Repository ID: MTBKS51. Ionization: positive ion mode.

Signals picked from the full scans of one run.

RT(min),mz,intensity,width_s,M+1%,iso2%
3.98,378.017,4.4e1,5,-,-
3.98,322.209,4.1e1,2,-,-
3.98,223.053,3.8e1,5,-,-
3.99,810.118,8.2e1,3,-,-
3.99,700.276,7.2e1,3,-,-
3.99,369.112,5.7e1,6,-,-
3.99,626.204,4.7e1,5,-,-
4.00,1257.339,5.2e1,4,57,-
4.00,193.046,4.5e1,4,-,-
4.01,208.140,1.4e2,3,-,-
4.01,225.144,1.3e2,3,-,-
4.01,538.183,1.1e2,4,-,-
4.01,425.148,1.1e2,3,-,-
4.01,189.123,9.5e1,5,-,-
4.01,149.095,9.2e1,3,-,-
4.01,442.127,7.7e1,3,-,-
4.01,135.114,6.5e1,3,-,-
4.01,797.307,6.0e1,4,-,-
4.01,123.079,5.2e1,2,-,-
4.02,163.110,7.6e1,3,-,-
4.02,161.131,6.1e1,3,-,-
4.02,209.151,5.0e1,3,-,-
4.03,355.112,1.1e2,3,-,-
4.03,373.126,9.0e1,3,-,-
4.03,191.031,7.7e1,4,-,-
4.03,815.316,6.0e1,3,-,-
4.03,838.376,4.3e1,3,-,-
4.03,977.362,4.9e1,5,-,-
4.05,195.067,5.4e1,3,-,-
4.06,787.220,6.3e1,3,-,-
4.08,503.180,5.6e1,4,-,-
4.08,237.072,5.3e1,3,-,-
4.09,758.214,7.0e1,3,-,-
4.09,128.950,6.5e1,16,-,-
4.14,251.088,7.6e1,3,-,-
4.15,191.032,3.9e1,3,-,-
4.16,186.954,5.9e1,25,-,-
4.16,130.007,4.6e1,10,-,-
4.17,699.112,3.8e1,3,-,-
4.18,355.113,5.5e1,7,-,-
4.18,102.012,4.6e1,12,-,-
4.19,325.053,1.3e2,5,-,-
4.20,484.182,6.5e1,4,-,-
4.21,162.092,1.2e2,3,-,-
4.21,303.126,3.9e1,4,-,-
4.22,476.295,5.7e1,4,-,-
4.22,509.167,3.8e1,4,-,-
4.24,113.962,1.4e2,62,-,-
4.24,225.147,3.8e1,3,-,-
4.25,648.070,7.5e1,5,-,-
4.25,387.194,4.3e1,7,-,-
4.25,649.082,4.4e1,4,-,-
4.27,127.037,1.1e2,4,-,-
4.27,162.052,7.8e1,3,-,-
4.27,698.165,7.8e1,3,-,-
4.27,417.066,7.4e1,4,-,-
4.27,669.208,4.2e1,3,39,-
4.28,231.049,1.3e2,2,-,-
4.28,377.046,8.6e1,6,-,-
4.28,376.043,6.6e1,3,-,-
4.30,449.099,1.1e2,3,38,-
4.30,450.112,4.4e1,4,-,-
4.32,158.001,9.5e1,31,-,-
4.33,625.173,9.2e1,3,-,-
4.33,520.171,4.5e1,3,-,-
4.34,237.189,1.1e2,5,-,-
4.34,102.012,4.1e1,11,-,-
4.35,162.093,5.5e1,3,-,-
4.36,741.214,8.1e1,5,-,-
4.36,710.213,6.8e1,6,-,-
4.36,111.018,5.1e1,38,-,-
4.36,575.166,1.2e2,3,36,17
4.37,815.323,7.9e1,3,-,-
4.37,772.253,5.2e1,4,-,-
4.38,520.327,5.4e1,4,35,-
4.39,444.295,7.8e1,4,-,-
4.39,315.129,6.8e1,4,-,-
4.39,477.174,5.1e1,4,-,-
4.40,130.006,5.9e1,33,-,-
4.41,421.111,3.9e1,4,-,-
4.41,154.987,3.8e1,19,-,-
4.42,158.000,9.1e1,9,-,-
4.42,219.100,5.3e1,2,-,-
4.43,512.201,9.1e1,7,-,-
4.46,479.071,1.4e2,3,28,-
4.46,206.047,1.3e2,4,-,-
4.46,421.010,1.1e2,5,-,-
4.46,452.030,1.1e2,5,-,-
4.46,177.047,9.6e1,3,-,-
4.46,848.197,6.5e1,2,-,-
4.46,534.995,6.2e1,4,-,-
4.46,437.067,5.1e1,3,-,-
4.47,208.080,1.3e2,3,-,-
4.47,398.110,8.8e1,3,-,-
4.47,207.055,5.7e1,4,-,-
4.47,145.051,4.8e1,4,-,-
4.47,931.110,4.6e1,4,51,-
4.47,382.094,4.6e1,4,-,-
4.47,110.095,4.3e1,3,-,-
4.47,161.079,9.5e1,4,-,-
4.47,504.004,5.1e1,3,-,-
4.48,815.334,4.3e1,6,57,-
4.53,369.126,5.9e1,2,-,-
4.53,564.352,4.1e1,4,-,-
4.54,440.107,1.2e2,2,-,-
4.54,797.325,4.3e1,4,-,-
4.55,441.117,7.3e1,2,-,-
4.55,826.302,4.6e1,2,77,33
4.55,189.125,4.4e1,3,-,-
4.55,411.150,3.8e1,3,-,-
4.57,130.965,8.5e1,52,-,-
4.60,674.104,4.2e1,4,-,-
4.61,632.076,8.1e1,4,-,-
4.63,961.380,5.8e1,4,-,-
4.63,102.011,4.1e1,11,-,-
4.64,369.119,1.0e2,4,-,-
4.64,207.134,6.1e1,4,-,-
4.64,193.083,4.7e1,4,-,-
4.65,323.122,4.7e1,4,-,-
4.66,538.220,5.3e1,4,-,-
4.67,311.122,6.5e1,3,-,-
4.68,609.176,5.5e1,4,-,-
4.68,576.123,4.6e1,4,-,-
4.68,540.234,8.0e1,5,-,-
4.68,186.954,6.6e1,23,-,-
4.71,111.017,5.2e1,21,-,-
4.71,154.984,4.0e1,4,-,-
4.72,512.200,7.3e1,5,-,-
4.73,374.140,1.1e2,4,-,-
4.73,410.023,4.8e1,4,-,-
4.73,411.032,4.3e1,4,-,-
4.74,650.021,5.1e1,5,-,-
4.74,516.148,9.2e1,5,41,-
4.74,369.110,4.0e1,4,-,-
4.75,237.107,9.1e1,5,-,-
4.75,130.008,5.6e1,7,-,-
4.78,450.187,7.9e1,5,42,-
4.78,343.113,5.4e1,3,-,-
4.78,396.043,4.1e1,4,-,-
4.78,464.210,3.9e1,4,-,-
4.79,457.104,1.3e2,4,29,-
4.79,472.064,8.8e1,4,-,-
4.79,473.066,6.2e1,5,-,-
4.79,155.068,9.6e1,4,-,-
4.79,325.103,8.0e1,5,-,-
4.79,257.098,7.4e1,4,-,-
4.79,128.950,6.7e1,24,-,-
4.79,123.042,4.6e1,4,-,-
4.80,489.135,4.3e1,3,-,-
4.82,347.119,5.2e1,4,-,-
4.82,225.071,4.1e1,4,-,-
4.83,141.958,5.9e1,7,-,-
4.86,350.006,1.1e2,7,-,-
4.86,412.001,6.8e1,5,-,-
4.87,436.020,9.3e1,2,-,-
4.87,619.065,7.9e1,3,33,-
4.87,426.154,7.0e1,5,-,-
4.88,363.060,1.3e2,4,-,-
4.88,1073.156,1.2e2,8,-,-
4.88,394.996,1.0e2,4,-,-
4.88,720.119,7.5e1,3,-,-
4.88,1083.151,6.4e1,4,-,-
4.88,1383.276,5.7e1,4,-,-
4.88,870.656,4.3e1,4,-,-
4.89,547.135,1.5e2,6,-,-
4.89,1047.198,1.4e2,5,-,-
4.89,1020.233,1.3e2,4,-,-
4.89,1039.260,1.2e2,4,51,-
4.89,1378.334,1.0e2,4,-,-
4.89,373.071,8.9e1,6,-,-
4.89,1413.231,8.8e1,5,-,-
4.89,887.208,7.5e1,2,-,-
4.89,1048.688,6.9e1,3,87,-
4.89,541.106,6.7e1,4,-,-
4.89,870.169,6.5e1,3,-,-
4.89,601.056,5.8e1,6,-,-
4.89,252.066,5.3e1,4,-,-
4.89,414.114,5.3e1,4,-,-
4.89,733.092,5.3e1,4,-,-
4.89,878.147,5.1e1,3,-,-
4.89,1701.383,4.8e1,3,93,-
4.89,1755.316,4.4e1,3,-,-
4.89,1219.222,4.2e1,2,-,-
4.90,1059.150,1.3e2,5,65,-
4.90,696.160,1.0e2,4,-,-
4.90,731.139,9.6e1,4,-,-
4.90,1399.217,8.1e1,4,64,-
4.90,871.175,7.4e1,4,-,-
4.90,664.122,7.1e1,5,-,-
4.90,700.628,7.1e1,4,112,-
4.90,721.245,6.9e1,6,43,-
4.90,1036.237,6.0e1,4,-,-
4.90,1017.200,5.8e1,4,-,-
4.90,357.071,5.3e1,5,-,-
4.90,1044.210,5.2e1,4,-,-
4.90,499.068,5.1e1,8,-,-
4.90,1229.170,4.8e1,4,70,-
4.90,1058.130,4.2e1,6,-,-
4.90,369.091,1.2e2,5,-,-
4.90,885.192,1.0e2,4,-,-
